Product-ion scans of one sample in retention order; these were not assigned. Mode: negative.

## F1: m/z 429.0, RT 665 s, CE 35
264.4:17 298.4:18 300.4:21 302.4:33 304.5:60 308.6:23 320.4:28 324.4:16 328.4:36 340.4:15 342.5:16 344.5:28 348.3:40 360.6:19 368.5:100 380.3:22 388.4:66 408.4:59

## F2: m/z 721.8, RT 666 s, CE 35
226.6:48 282.6:34 316.6:50 342.6:36 345.3:52 387.4:36 413.4:43 442.4:57 451.9:41 453.4:45 469.6:48 481.6:34 485.5:34 535.4:75 641.8:80 653.7:45 661.8:100 681.6:41

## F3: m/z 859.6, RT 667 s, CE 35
302.6:31 304.7:31 306.8:8 331.2:16 357.7:21 374.3:10 390.8:16 416.9:10 418.6:19 462.3:10 529.8:12 533.6:10 548.8:8 595.5:10 602.8:8 615.5:10 799.3:93 859.3:100

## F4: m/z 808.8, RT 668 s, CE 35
408.6:64 434.7:100 456.4:45 476.3:78 480.4:47 482.3:51 502.4:45 522.5:67 576.6:51 580.6:47 584.6:82 600.6:75 624.6:64 648.7:51 708.6:69 728.8:51 748.7:73 808.6:93

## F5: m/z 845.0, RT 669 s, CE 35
402.6:81 420.2:38 446.2:45 472.5:44 480.7:82 490.5:48 508.6:38 516.5:52 536.5:47 560.5:41 580.7:39 596.5:38 620.7:40 680.7:40 700.6:57 784.8:41 824.8:44 845.0:100

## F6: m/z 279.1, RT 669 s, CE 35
128.5:8 170.2:11 174.3:10 174.7:9 182.2:11 194.4:30 198.2:13 198.8:52 210.1:40 212.6:8 214.4:37 218.3:57 230.2:18 232.3:100 234.4:14 238.0:8 238.5:37 258.4:85

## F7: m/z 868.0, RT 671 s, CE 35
322.4:41 327.3:31 349.3:36 377.4:57 413.5:34 429.4:78 543.5:29 591.7:41 592.7:57 659.4:31 663.8:100 681.7:60 703.7:36 707.8:50 787.8:78 827.7:29 847.8:67 867.7:76

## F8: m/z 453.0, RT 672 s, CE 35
304.4:53 306.5:28 308.4:40 320.4:32 328.4:88 344.4:31 348.5:43 352.4:67 354.4:32 364.4:36 368.4:35 372.5:62 388.4:32 392.5:99 406.7:100 408.4:25 412.4:65 432.5:89

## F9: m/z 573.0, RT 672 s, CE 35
331.9:37 340.4:31 348.3:53 364.4:52 368.4:37 378.3:37 380.4:48 388.3:41 408.5:62 428.4:100 448.4:31 452.3:49 468.5:34 472.6:39 492.5:52 512.5:32 532.6:80 552.4:55

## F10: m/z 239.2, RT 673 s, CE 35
110.1:12 130.4:18 134.4:25 150.4:13 154.4:100 166.4:11 168.3:20 170.4:52 174.3:26 178.2:16 190.4:58 194.4:73 194.9:30 196.5:48 198.4:71 218.4:90 222.3:11 239.5:15

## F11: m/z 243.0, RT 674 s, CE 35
116.4:14 128.3:30 130.2:10 134.1:5 138.6:26 148.2:11 154.6:31 158.5:19 174.4:68 178.1:11 180.5:11 182.4:29 186.1:5 194.3:93 198.6:40 202.4:31 222.3:100 224.3:17

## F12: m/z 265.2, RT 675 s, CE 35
109.2:21 110.5:10 112.3:14 130.1:6 136.1:13 160.5:25 164.5:12 174.3:11 176.4:34 178.5:36 180.4:24 188.4:14 194.4:11 204.5:16 216.4:48 224.3:57 244.2:100 265.5:24

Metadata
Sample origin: Mus musculus
Acquired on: ABI Sciex 5500 QTrap
Study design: Lipidomics of mouse embryonic lenses at E18.5 comparing Gpx4 knockout with wild type to test how GPX4 loss affects phospholipids and oxidized phospholipids. Four pooled lens samples per genotype were each acquired with three scan types.
Time: embryonic day 18.5
Genotype: wild type
Method: EMS with IDA, negative mode, C18
Material: embryonic eye lens
Sample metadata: sample source: Eye lens tissue
Data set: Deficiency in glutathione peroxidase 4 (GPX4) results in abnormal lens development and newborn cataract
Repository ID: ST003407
